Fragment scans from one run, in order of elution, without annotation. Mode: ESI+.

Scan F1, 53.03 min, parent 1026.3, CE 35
981.7 999
963.5 746
504.1 337
355.1 302
980.5 283
430.1 280
429.0 245
503.1 197
342.0 195
356.2 176
445.1 161
1010.0 134
341.0 118
703.0 106

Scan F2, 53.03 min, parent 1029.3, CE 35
965.2 999
982.8 906
430.1 657
966.1 437
446.6 304
969.7 267
342.5 256
1011.8 255
983.9 226
326.0 225
431.1 222
506.0 203
783.8 199
992.8 191

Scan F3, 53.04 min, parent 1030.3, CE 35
1029.9 999
966.5 737
1011.6 609
446.7 377
970.0 360
432.1 352
505.1 331
547.2 280
430.0 266
505.9 259
373.2 248
1012.4 238
968.2 230
327.1 209

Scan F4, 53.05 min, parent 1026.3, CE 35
429.0 999
502.9 714
355.1 537
962.6 385
979.6 342
444.9 339
341.2 332
325.2 317
371.0 317
980.8 177
981.8 114
519.0 95
415.1 87
963.7 87

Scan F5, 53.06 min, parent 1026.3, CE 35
980.7 999
981.7 764
864.7 149
982.9 90
980.0 76
922.6 72
767.5 64
939.7 63
935.6 59
717.5 56
403.4 44
1009.7 42
515.6 37
706.9 36

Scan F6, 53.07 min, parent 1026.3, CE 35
981.6 999
963.6 974
430.1 807
429.1 790
355.3 635
371.5 575
503.0 518
980.8 468
356.2 337
1011.1 312
504.0 290
372.3 259
962.8 219
445.8 197

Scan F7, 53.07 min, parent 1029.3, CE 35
965.6 999
503.1 694
982.7 541
504.0 534
1011.2 480
355.2 474
341.1 422
399.2 386
428.7 378
966.2 355
431.2 346
447.1 343
325.2 317
343.2 291

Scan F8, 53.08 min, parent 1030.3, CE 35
1029.9 999
431.0 281
371.3 237
945.5 215
430.3 186
966.6 146
984.0 115
428.8 111
431.9 108
341.2 101
356.2 100
355.1 100
969.7 99
759.6 90

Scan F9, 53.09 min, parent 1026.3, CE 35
429.1 999
503.0 674
355.2 533
341.1 415
371.0 398
444.9 346
962.7 206
325.0 186
963.5 169
962.0 154
979.7 129
327.1 91
504.3 75
356.1 73

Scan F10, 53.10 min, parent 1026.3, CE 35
980.9 999
981.7 798
980.3 792
922.9 181
893.7 140
1005.1 116
975.4 106
939.7 96
1009.5 86
967.6 79
924.1 77
938.0 77
798.7 77
701.6 74

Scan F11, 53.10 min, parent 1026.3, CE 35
963.3 999
981.7 625
429.1 536
963.9 489
355.1 458
325.0 347
503.0 306
980.8 273
429.9 272
356.3 264
964.9 251
504.0 238
341.2 232
982.7 212

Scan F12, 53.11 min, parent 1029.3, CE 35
965.4 999
504.4 804
429.0 606
356.8 598
430.1 534
967.5 378
982.8 371
1011.7 353
688.5 310
872.9 265
495.3 263
1012.6 246
955.5 237
445.1 234

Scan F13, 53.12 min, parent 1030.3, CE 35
983.6 999
1030.5 580
966.8 528
432.0 423
941.7 382
801.6 373
859.7 357
915.4 336
965.5 317
913.6 315
962.1 315
928.3 309
828.7 267
327.0 257

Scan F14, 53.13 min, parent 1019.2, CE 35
972.1 999
970.9 647
931.6 429
751.1 320
849.4 320
919.4 317
980.4 284
982.4 276
756.2 267
786.7 264
957.5 258
1001.9 243
973.6 242
999.3 237

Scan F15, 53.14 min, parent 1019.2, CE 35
763.3 999
933.1 982
978.4 740
778.2 640
458.1 607
1005.1 591
989.0 518
960.5 509
560.4 507
890.2 401
946.8 386
889.0 360
996.4 256
698.4 248

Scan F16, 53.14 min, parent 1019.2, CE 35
729.4 999
725.6 858
700.8 706
889.0 686
959.7 652
858.7 640
956.5 513
983.2 498
701.5 471
626.4 470
453.1 276
962.1 201
887.0 171
871.5 144

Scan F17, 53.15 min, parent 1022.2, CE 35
1003.8 999
890.1 702
936.1 523
977.7 512
980.4 485
949.7 475
770.5 474
561.8 428
664.8 422
761.8 379
661.3 353
779.6 344
645.5 308
895.4 296

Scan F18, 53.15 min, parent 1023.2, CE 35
987.9 999
919.9 799
832.8 519
1005.0 443
891.2 435
402.1 427
936.8 391
501.1 378
909.5 363
921.8 338
977.7 289
959.2 284
933.9 276
889.5 242

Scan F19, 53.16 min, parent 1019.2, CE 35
859.3 999
918.0 972
999.5 857
869.1 839
885.1 675
973.2 627
576.3 596
971.2 584
887.5 527
980.6 525
675.0 502
886.0 487
753.3 484
981.3 460

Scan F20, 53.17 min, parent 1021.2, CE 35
453.1 999
577.3 794
475.4 533
822.8 375
671.7 355
932.3 352
960.7 350
366.8 349
962.5 302
498.2 294
627.5 262
514.4 230
821.4 213

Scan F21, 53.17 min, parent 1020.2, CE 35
731.8 999
879.8 725
763.8 625
843.3 469
1001.9 447
618.6 396
523.3 393
449.5 384
680.3 380
847.7 368
827.4 357
463.8 355
691.9 346
844.0 310

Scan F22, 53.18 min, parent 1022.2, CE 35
976.5 999
597.8 590
1022.1 572
793.6 560
903.4 419
963.6 418
821.7 388
994.5 372
831.6 353
816.1 348
865.8 347
641.1 335
986.0 333
579.4 326

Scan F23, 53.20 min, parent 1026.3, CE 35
429.1 999
503.0 674
355.1 496
341.1 380
962.5 312
445.0 271
371.0 268
325.2 225
961.8 99
519.0 88
358.7 87
980.8 84
430.3 84
327.1 64

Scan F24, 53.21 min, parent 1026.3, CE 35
980.7 999
981.8 340
1008.8 175
884.2 168
1004.9 139
939.6 131
707.4 126
967.3 123
476.0 119
429.0 87
854.8 82
870.7 79
1003.6 79
464.5 78

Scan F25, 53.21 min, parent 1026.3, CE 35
963.7 999
964.6 979
429.1 768
430.1 738
355.1 694
503.1 546
981.8 372
504.1 335
431.1 323
504.9 279
341.0 273
372.1 268
446.1 265
325.2 246

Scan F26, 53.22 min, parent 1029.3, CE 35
966.0 999
341.2 821
429.1 782
965.4 636
371.1 616
430.1 544
358.2 483
431.0 423
432.0 419
1012.0 400
983.8 340
355.2 334
372.1 316
504.9 290

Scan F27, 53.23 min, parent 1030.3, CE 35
966.5 999
431.1 352
969.6 320
327.2 304
372.9 302
355.3 248
801.9 219
357.2 164
504.0 153
432.1 142
447.0 134
343.3 126
964.2 123
507.0 123

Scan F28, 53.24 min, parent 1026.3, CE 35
429.0 999
502.9 645
355.1 530
341.2 373
371.0 373
445.0 371
962.4 353
325.2 225
430.1 195
963.5 151
518.9 102
981.2 81
504.0 66
979.8 65

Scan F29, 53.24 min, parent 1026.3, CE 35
980.8 999
981.8 746
953.7 222
963.5 121
863.7 116
773.9 115
922.7 104
611.3 103
1008.5 101
1010.0 99
798.7 95
1005.1 94
619.7 87
685.5 83

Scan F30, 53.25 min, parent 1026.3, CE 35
964.6 999
429.1 876
963.8 806
503.1 785
430.2 584
325.0 448
355.3 446
431.1 409
341.1 358
356.2 340
505.1 333
504.0 318
371.0 284
357.2 271

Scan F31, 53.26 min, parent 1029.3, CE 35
965.5 999
431.2 605
429.0 512
341.0 454
430.1 387
355.1 360
983.1 330
505.8 315
372.1 294
1011.1 290
503.1 263
503.9 235
505.0 231
964.4 219

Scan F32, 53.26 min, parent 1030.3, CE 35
1011.9 999
1030.0 967
745.6 757
430.1 742
431.2 672
356.4 587
357.1 539
504.9 536
966.2 505
519.8 472
505.9 465
327.1 451
981.4 392
433.2 364

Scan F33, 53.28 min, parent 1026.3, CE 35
429.0 999
503.1 810
355.2 587
341.0 490
445.0 364
962.8 356
371.1 307
325.2 286
519.0 127
327.1 116
963.8 75
962.0 63
446.1 58
358.7 54

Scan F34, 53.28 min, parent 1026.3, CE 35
980.6 999
981.5 661
871.1 270
1004.7 257
864.6 177
1010.0 155
866.0 155
969.9 127
923.1 106
477.7 103
799.6 94
1011.7 91
955.9 88
428.9 87

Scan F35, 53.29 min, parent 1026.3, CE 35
964.5 999
963.7 606
429.1 502
504.0 477
430.1 474
502.9 364
431.1 349
341.3 345
505.0 330
445.1 300
355.1 217
356.2 208
327.0 166
372.1 150

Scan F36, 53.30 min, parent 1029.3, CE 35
965.6 999
964.9 985
431.0 819
429.0 742
430.0 643
505.1 526
503.9 440
355.0 427
356.0 427
341.1 374
432.1 348
373.2 314
327.2 298
703.2 274

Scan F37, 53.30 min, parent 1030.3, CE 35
966.7 999
505.2 631
801.4 537
431.4 469
357.2 383
972.1 343
355.2 306
506.3 294
343.6 272
446.1 264
356.1 242
430.2 233
795.3 214
1012.0 200

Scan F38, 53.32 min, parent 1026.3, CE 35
429.1 999
502.9 672
355.2 566
371.0 463
341.2 435
962.7 357
445.1 320
325.0 243
963.8 123
358.6 111
504.0 92
327.2 84
961.9 82
724.6 75

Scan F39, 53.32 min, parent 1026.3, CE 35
980.5 999
981.4 598
970.0 326
1008.5 244
870.1 182
1009.5 166
982.1 150
983.8 141
429.3 139
466.3 123
991.4 118
953.3 118
703.7 114
982.7 103

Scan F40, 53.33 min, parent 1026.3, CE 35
964.5 999
429.1 656
355.1 479
431.0 415
503.0 390
430.0 323
445.0 252
963.2 251
341.2 245
371.0 214
504.0 200
325.3 174
343.1 166
965.3 155

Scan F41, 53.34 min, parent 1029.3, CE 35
965.5 999
431.2 942
504.1 560
430.0 529
341.2 526
504.9 504
355.1 504
357.2 484
448.2 432
502.9 404
358.2 371
432.1 369
371.2 364
444.8 340

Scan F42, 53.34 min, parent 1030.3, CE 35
966.2 999
506.3 382
356.1 343
431.1 332
429.1 305
983.2 269
343.4 261
967.0 261
328.2 236
430.2 232
994.0 221
1012.7 174
357.1 169
345.3 161

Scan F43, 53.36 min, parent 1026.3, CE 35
429.1 999
502.9 470
355.0 396
371.1 343
341.1 317
962.6 313
445.0 257
325.1 180
963.7 162
504.0 134
979.8 101
518.9 91
356.1 77
358.4 72

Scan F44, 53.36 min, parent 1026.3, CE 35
980.8 999
981.8 659
1009.7 180
864.5 176
935.0 157
953.3 130
923.7 128
897.4 111
549.7 103
725.8 99
799.7 99
931.8 90
785.8 83
1004.1 82

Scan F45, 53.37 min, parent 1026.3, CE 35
429.1 999
430.2 890
963.4 737
503.0 724
355.2 608
964.7 568
504.1 504
964.0 485
341.1 397
356.3 380
431.1 341
325.2 325
981.9 298
445.3 292

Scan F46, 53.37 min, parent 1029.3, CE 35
965.4 999
430.9 260
325.0 170
432.1 144
355.1 143
371.0 142
506.0 132
1011.0 120
503.0 119
358.1 117
356.5 117
504.3 116
445.3 116
779.2 106

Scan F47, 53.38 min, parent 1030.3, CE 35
431.1 999
966.7 817
506.0 537
504.7 451
359.3 280
429.0 278
344.9 264
871.8 195
445.2 184
722.0 174
983.9 171
415.4 171
356.1 170
358.4 166

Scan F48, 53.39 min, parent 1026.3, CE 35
429.0 999
503.0 725
355.1 644
341.2 481
962.4 453
371.0 427
445.1 229
963.3 174
325.2 164
518.8 138
429.8 134
504.0 134
327.0 105
979.8 98

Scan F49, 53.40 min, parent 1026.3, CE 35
980.8 999
981.8 364
429.4 170
1003.9 118
824.8 116
488.8 95
832.4 91
685.5 88
658.8 86
747.5 86
835.8 86
701.1 81
927.8 80
405.5 75

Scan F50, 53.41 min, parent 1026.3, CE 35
429.1 999
963.5 960
430.0 906
341.3 570
502.9 553
355.2 368
504.1 363
325.2 341
356.4 286
962.7 284
964.5 273
445.1 233
371.2 222
342.2 211

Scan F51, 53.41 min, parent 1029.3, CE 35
965.7 999
505.2 710
356.2 559
431.2 386
355.3 292
504.1 284
432.3 282
446.8 265
430.1 262
372.0 253
964.9 239
503.1 225
326.2 211
731.4 203

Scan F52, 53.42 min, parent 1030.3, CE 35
966.4 999
1012.1 647
431.2 438
504.2 428
448.9 398
430.2 354
327.1 338
357.3 319
717.4 282
429.1 274
505.0 266
432.3 262
506.8 248
685.6 242

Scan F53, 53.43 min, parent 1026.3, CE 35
429.0 999
503.0 780
355.1 635
962.8 456
371.0 419
445.0 403
341.1 400
325.1 177
430.1 174
963.8 116
961.9 110
503.9 102
327.1 86
356.2 77

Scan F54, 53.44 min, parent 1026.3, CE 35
980.8 999
966.9 275
747.5 167
967.8 153
1005.2 153
771.5 115
701.7 112
937.5 108
995.7 83
981.6 81
1008.9 74
342.1 68
770.7 67
324.9 66

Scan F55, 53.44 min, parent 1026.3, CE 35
429.0 999
430.1 679
963.8 486
504.0 454
502.9 436
963.1 389
356.1 279
341.1 262
355.0 219
371.1 216
446.2 152
342.1 151
1009.5 130
1010.2 118

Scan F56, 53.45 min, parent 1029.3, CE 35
965.5 999
964.9 625
429.1 619
341.1 470
505.1 416
431.0 323
325.1 316
447.0 297
430.2 277
357.3 262
970.8 246
432.0 231
504.1 220
328.2 210

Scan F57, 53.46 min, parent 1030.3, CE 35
966.1 999
966.9 822
325.0 519
431.5 460
505.0 457
429.1 403
357.1 399
430.1 344
343.2 340
433.4 314
968.1 313
831.1 297
818.8 286
325.8 279

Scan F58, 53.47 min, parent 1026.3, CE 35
429.1 999
355.2 632
503.0 620
341.0 360
371.1 333
962.7 311
445.0 303
325.2 196
961.9 97
519.0 96
430.0 95
358.6 73
327.2 72
979.6 71

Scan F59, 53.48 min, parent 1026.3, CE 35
980.7 999
980.0 709
981.8 406
962.8 388
429.0 378
999.7 367
1009.3 309
968.8 291
924.0 261
1026.6 234
341.2 215
555.4 193
917.2 190
430.2 180

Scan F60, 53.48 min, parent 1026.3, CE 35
963.7 999
429.1 763
964.7 627
503.0 612
355.0 392
430.2 345
431.2 223
504.0 222
341.1 209
505.0 201
325.2 173
356.1 159
981.7 119
342.3 116

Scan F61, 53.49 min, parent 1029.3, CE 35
965.4 999
342.3 620
429.2 619
430.1 605
341.1 421
356.1 331
446.3 313
503.1 305
432.3 299
940.8 285
504.0 272
447.3 259
357.2 249
431.0 249

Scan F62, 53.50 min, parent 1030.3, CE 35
1030.0 999
983.7 848
505.0 788
357.2 785
966.5 770
1013.0 769
432.2 711
801.2 645
505.8 643
445.3 585
430.2 572
355.1 472
1011.8 458
984.5 458

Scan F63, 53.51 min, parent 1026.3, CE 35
429.0 999
502.9 683
355.1 626
341.2 380
371.0 340
445.1 310
962.4 288
325.1 280
963.4 182
430.0 92
519.0 77
342.1 77
504.1 71
740.6 60

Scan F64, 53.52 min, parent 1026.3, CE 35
980.5 999
981.6 486
1009.7 475
963.6 403
1008.9 345
922.8 330
503.5 312
356.2 305
341.1 284
969.2 273
429.2 266
355.2 226
325.3 220
370.9 187

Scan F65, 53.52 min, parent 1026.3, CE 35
964.4 999
429.2 963
430.1 521
355.2 496
503.0 462
963.6 440
371.1 420
430.9 342
445.0 316
504.0 307
341.1 304
356.1 247
505.2 212
325.1 196

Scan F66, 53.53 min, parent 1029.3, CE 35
965.7 999
964.6 357
430.0 344
983.2 282
431.2 253
1010.7 231
506.0 215
356.4 211
505.0 209
357.2 193
373.3 175
341.2 172
371.1 157
325.1 147

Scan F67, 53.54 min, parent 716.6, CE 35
653.5 999
635.6 59

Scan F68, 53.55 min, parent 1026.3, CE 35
429.0 999
502.9 773
355.1 753
962.5 489
371.0 410
341.2 381
445.0 331
325.2 237
430.0 194
963.7 171
504.1 164
518.9 133
754.6 85
327.0 72

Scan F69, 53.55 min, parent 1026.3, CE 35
980.8 999
429.0 623
355.2 568
963.7 541
449.4 254
503.3 239
650.9 193
927.1 184
372.0 183
964.9 175
699.6 167
864.6 166
327.3 157
445.1 153

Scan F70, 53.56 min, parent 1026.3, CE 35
964.6 999
963.4 908
355.1 713
429.0 659
430.1 653
503.9 579
431.2 509
505.0 456
356.2 419
341.1 389
502.9 379
371.0 310
325.0 308
342.1 286

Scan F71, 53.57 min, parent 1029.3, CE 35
965.6 999
431.2 665
505.0 594
355.2 581
964.7 564
446.8 562
445.5 478
356.1 414
430.3 362
429.0 360
357.2 329
1029.0 319
969.3 315
941.4 302

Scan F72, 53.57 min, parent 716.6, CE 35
653.4 999
635.8 47

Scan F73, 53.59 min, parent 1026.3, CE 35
429.1 999
503.0 600
355.2 539
371.1 329
962.7 326
341.2 292
445.0 205
325.1 187
430.1 125
327.1 101
415.0 99
963.7 95
504.0 95
358.7 71

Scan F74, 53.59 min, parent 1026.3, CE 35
980.9 999
429.1 962
963.7 859
355.3 855
341.3 831
962.8 682
503.1 622
969.1 388
981.9 350
372.2 340
371.2 296
1009.8 296
325.1 290
504.2 287

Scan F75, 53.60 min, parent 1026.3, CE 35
964.5 999
429.1 588
430.1 417
502.9 410
963.6 372
355.1 362
505.1 255
356.0 250
504.1 200
341.1 194
445.6 177
431.1 150
325.1 141
371.2 140

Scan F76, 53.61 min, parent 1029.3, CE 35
964.5 999
430.1 917
965.6 837
983.1 649
371.2 617
503.7 584
327.2 505
431.1 472
429.1 436
355.2 431
373.0 429
1010.7 407
446.0 369
970.6 359

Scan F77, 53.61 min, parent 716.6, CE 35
653.4 999
635.6 64

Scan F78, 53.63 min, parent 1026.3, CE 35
429.0 999
503.0 632
355.1 564
371.1 420
963.2 418
341.2 399
445.0 363
325.0 192
962.2 168
429.9 127
518.9 112
327.0 109
326.2 91
979.7 80

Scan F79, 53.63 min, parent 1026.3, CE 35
963.8 999
980.8 941
981.9 519
1003.8 437
1004.5 423
429.4 382
504.1 376
430.2 350
341.0 304
446.1 266
371.1 261
503.1 248
355.2 206
356.3 191

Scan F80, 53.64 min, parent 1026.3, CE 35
964.6 999
429.1 791
355.2 470
963.9 458
504.1 455
503.0 442
341.1 377
446.1 297
430.0 289
981.6 286
356.2 263
371.2 231
342.1 209
505.1 202

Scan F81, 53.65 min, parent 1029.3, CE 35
965.4 999
964.4 859
983.7 859
355.1 740
503.0 649
430.1 607
432.1 594
372.2 570
504.1 503
428.9 500
1011.9 498
1001.9 413
970.9 413
431.1 401

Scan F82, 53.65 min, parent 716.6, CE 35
653.4 999
635.6 63

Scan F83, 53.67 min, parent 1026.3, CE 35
429.0 999
503.0 769
355.1 607
341.2 311
445.0 274
962.7 269
371.1 220
325.2 180
963.7 143
504.0 130
430.2 113
358.8 83
979.8 81
961.7 68

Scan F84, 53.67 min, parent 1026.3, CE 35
981.0 999
430.1 889
963.5 837
981.8 786
429.1 514
504.0 360
371.2 337
666.9 308
445.2 291
446.2 272
325.2 259
1008.6 218
356.1 198
927.7 196

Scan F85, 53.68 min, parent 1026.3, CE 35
429.1 999
964.0 885
502.8 779
355.1 677
430.1 586
965.0 537
356.6 444
341.3 429
503.8 417
431.1 413
445.0 348
371.1 288
342.1 228
817.5 224

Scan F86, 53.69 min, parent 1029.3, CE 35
965.7 999
964.6 803
431.2 700
429.6 542
503.0 510
520.0 420
505.2 379
327.2 371
447.0 370
1011.0 339
504.1 313
355.2 299
1029.2 290
745.8 280

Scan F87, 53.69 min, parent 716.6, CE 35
653.4 999
635.6 60

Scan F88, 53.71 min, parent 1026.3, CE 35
429.0 999
503.0 653
355.1 499
962.5 403
341.2 374
445.0 351
371.0 329
325.0 290
979.8 86
963.5 85
415.1 69
518.9 58
502.4 56
504.1 52

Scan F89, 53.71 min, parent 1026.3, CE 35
980.7 999
962.8 923
503.3 642
504.0 635
429.0 591
430.2 540
355.0 531
371.3 530
1009.8 514
963.8 470
981.8 456
1008.7 378
341.1 358
999.8 349

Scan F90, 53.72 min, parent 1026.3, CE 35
963.5 999
430.2 801
355.1 799
428.9 725
445.2 661
503.9 658
371.2 612
502.8 540
964.3 389
327.1 384
341.2 375
342.3 300
1011.0 276
325.0 265

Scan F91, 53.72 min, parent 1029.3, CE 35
1029.6 999
505.0 938
983.0 719
965.7 718
327.2 642
429.0 639
964.6 635
955.0 632
1010.8 469
901.8 460
840.7 442
430.2 438
504.0 436
967.2 418

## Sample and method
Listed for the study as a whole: Medicago truncatula, blank sample
MS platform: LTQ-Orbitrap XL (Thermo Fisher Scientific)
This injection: treatment: Unlabeled; tissue: shoot; organism: Medicago truncatula; cultivar: Jemalong A17
Dataset: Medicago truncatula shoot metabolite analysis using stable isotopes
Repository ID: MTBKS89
